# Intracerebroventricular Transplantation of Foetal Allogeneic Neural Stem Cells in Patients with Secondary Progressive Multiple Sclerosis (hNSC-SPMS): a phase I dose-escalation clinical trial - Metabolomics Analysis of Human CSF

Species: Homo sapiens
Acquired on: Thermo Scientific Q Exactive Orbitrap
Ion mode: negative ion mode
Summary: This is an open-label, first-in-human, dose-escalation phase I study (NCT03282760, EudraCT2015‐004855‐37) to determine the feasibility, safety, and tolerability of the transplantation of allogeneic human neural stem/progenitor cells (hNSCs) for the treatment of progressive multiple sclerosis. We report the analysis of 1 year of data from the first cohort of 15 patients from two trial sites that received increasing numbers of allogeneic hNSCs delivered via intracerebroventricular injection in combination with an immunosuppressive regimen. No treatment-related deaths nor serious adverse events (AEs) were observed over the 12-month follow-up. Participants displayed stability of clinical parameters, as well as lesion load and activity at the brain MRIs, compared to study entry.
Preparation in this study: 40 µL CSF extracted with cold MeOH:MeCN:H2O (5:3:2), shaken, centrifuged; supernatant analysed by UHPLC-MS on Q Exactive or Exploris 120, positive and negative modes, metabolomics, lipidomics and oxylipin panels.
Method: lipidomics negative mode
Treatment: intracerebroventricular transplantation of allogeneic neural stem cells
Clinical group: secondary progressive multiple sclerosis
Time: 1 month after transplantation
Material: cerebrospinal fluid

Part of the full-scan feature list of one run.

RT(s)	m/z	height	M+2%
283	254.949	1.4e4	-
283	289.007	1.4e4	-
283	337.237	1.3e4	-
283	299.007	1.3e4	-
283	304.980	1.3e4	-
283	222.678	1.3e4	-
283	284.991	1.2e4	-
283	212.948	9.7e3	-
283	269.013	5.7e4	-
283	283.029	5.3e4	-
283	237.993	2.1e4	-
283	1438.345	1.4e4	-
283	386.983	1.1e4	-
283	257.052	1.1e4	-
283	318.996	1.0e4	-
283	337.001	8.6e3	-
283	174.954	8.5e3	-
284	234.976	4.8e4	-
284	238.892	4.7e4	-
284	127.000	3.6e4	-
284	215.005	2.5e4	-
284	260.874	2.5e4	-
284	172.957	2.5e4	-
284	178.950	2.3e4	-
284	260.954	2.0e4	-
284	291.008	2.0e4	-
284	154.947	1.9e4	-
284	341.110	1.7e4	-
284	351.017	1.7e4	-
284	311.002	1.7e4	-
284	196.994	1.6e4	-
284	276.992	1.5e4	-
284	325.017	1.4e4	-
284	161.010	1.2e4	-
284	174.001	1.2e4	-
284	141.052	3.0e4	-
284	282.949	1.8e4	-
284	373.011	1.6e4	-
284	209.004	1.6e4	-
284	272.151	1.1e4	-
284	159.978	8.7e3	-
284	248.997	7.2e3	-
284	240.161	6.9e3	-
285	160.973	8.2e3	-
285	158.891	7.1e3	-
285	263.013	7.0e3	-
286	286.167	2.5e4	-
286	279.172	1.1e4	-
286	259.122	9.2e3	-
286	281.151	8.8e3	-
286	178.087	7.1e3	-
286	208.098	7.1e3	-
286	226.120	1.1e4	-
286	191.107	7.8e3	-
286	167.071	7.2e3	-
286	300.044	1.3e4	-
286	448.083	1.2e4	-
286	407.020	9.9e3	-
286	396.972	8.8e3	-
286	282.995	7.7e3	-
287	158.892	1.9e4	-
287	392.074	1.3e4	-
287	431.033	1.2e4	-
287	667.142	8.3e3	-
287	368.977	7.5e3	-
287	284.170	1.0e4	-
287	207.088	9.2e3	-
287	144.102	8.3e3	-
287	473.219	7.6e3	-
287	168.077	7.5e3	-
287	227.029	7.0e3	-
288	276.875	3.9e4	-
288	246.981	3.3e4	-
288	247.018	2.1e4	-
288	410.988	1.6e4	-
288	411.024	1.2e4	-
288	232.966	9.9e3	-
288	274.880	9.5e3	-
288	316.058	8.6e3	-
288	438.829	8.4e3	-
288	341.209	7.2e3	-
288	225.150	6.6e3	-
288	316.075	2.4e4	-
288	270.943	1.5e4	-
288	345.016	1.3e4	-
288	200.893	1.2e4	-
288	210.066	9.0e3	-
288	533.156	7.7e3	-
288	434.949	7.3e3	-
288	431.124	3.0e4	-
288	328.985	2.4e4	-
288	730.179	1.6e4	-
288	611.133	1.5e4	-
288	731.178	1.4e4	-
288	669.121	1.3e4	-
288	743.194	1.1e4	-
288	226.108	1.1e4	-
288	657.158	1.1e4	-
288	433.067	1.0e4	-
288	285.271	9.9e3	-
288	612.134	9.9e3	-
288	352.982	9.4e3	-
288	227.129	9.2e3	-
288	491.091	9.0e3	-
288	299.051	9.0e3	-
288	317.073	8.6e3	-
288	242.061	8.3e3	-
288	142.086	8.0e3	-
288	165.019	7.6e3	-
289	449.044	3.3e4	-
289	581.105	3.3e4	-
289	158.892	3.0e4	-
289	683.173	9.9e3	-
289	243.054	9.6e3	-
289	146.024	9.2e3	-
289	653.089	8.9e3	-
289	403.307	8.7e3	-
289	674.129	8.0e3	-
289	434.219	1.0e4	-
289	583.102	9.8e3	-
289	253.866	9.6e3	-
289	200.093	7.5e3	-
290	671.100	6.5e4	47
290	405.286	2.0e4	-
290	375.276	1.8e4	-
290	449.098	1.1e4	-
290	380.940	1.0e4	-
290	377.004	1.0e4	-
290	243.160	9.4e3	-
290	150.988	1.0e4	-
290	449.062	9.2e3	-
290	267.233	8.8e3	-
290	159.946	6.7e3	-
291	505.052	1.3e4	-
291	285.208	1.0e4	-
291	388.098	8.6e3	-
291	507.085	8.5e3	-
291	331.959	7.2e3	-
291	520.104	7.2e3	-
291	232.062	6.4e3	-
291	403.271	2.5e4	-
291	206.850	7.9e3	-
291	130.086	7.8e3	-
291	131.070	7.7e3	-
291	158.892	3.6e4	-
291	361.260	1.1e4	-
291	343.249	1.0e4	-
291	235.145	9.0e3	-
291	186.158	8.7e3	-
291	244.869	8.2e3	-
291	178.087	8.2e3	-
291	893.157	7.6e3	-
292	473.219	7.0e3	-
292	180.066	6.3e3	-
293	196.901	2.3e4	-
293	254.221	1.1e4	-
293	272.884	9.5e3	-
293	241.145	7.4e3	-
293	198.897	2.2e4	-
293	638.997	8.5e3	-
293	225.150	8.4e3	-
293	214.153	7.2e3	-
294	310.936	7.1e3	-
294	223.376	1.3e4	-
294	222.678	9.0e3	-
294	246.824	6.9e3	-
294	376.907	6.9e3	-
294	234.893	5.8e3	-
295	364.961	7.5e3	-
295	172.142	6.8e3	-
295	175.888	6.5e3	-
295	302.917	6.9e3	-
296	235.109	6.9e3	-
296	143.082	7.5e3	-
296	743.194	7.0e3	-
296	158.892	6.4e4	-
298	316.891	7.4e3	-
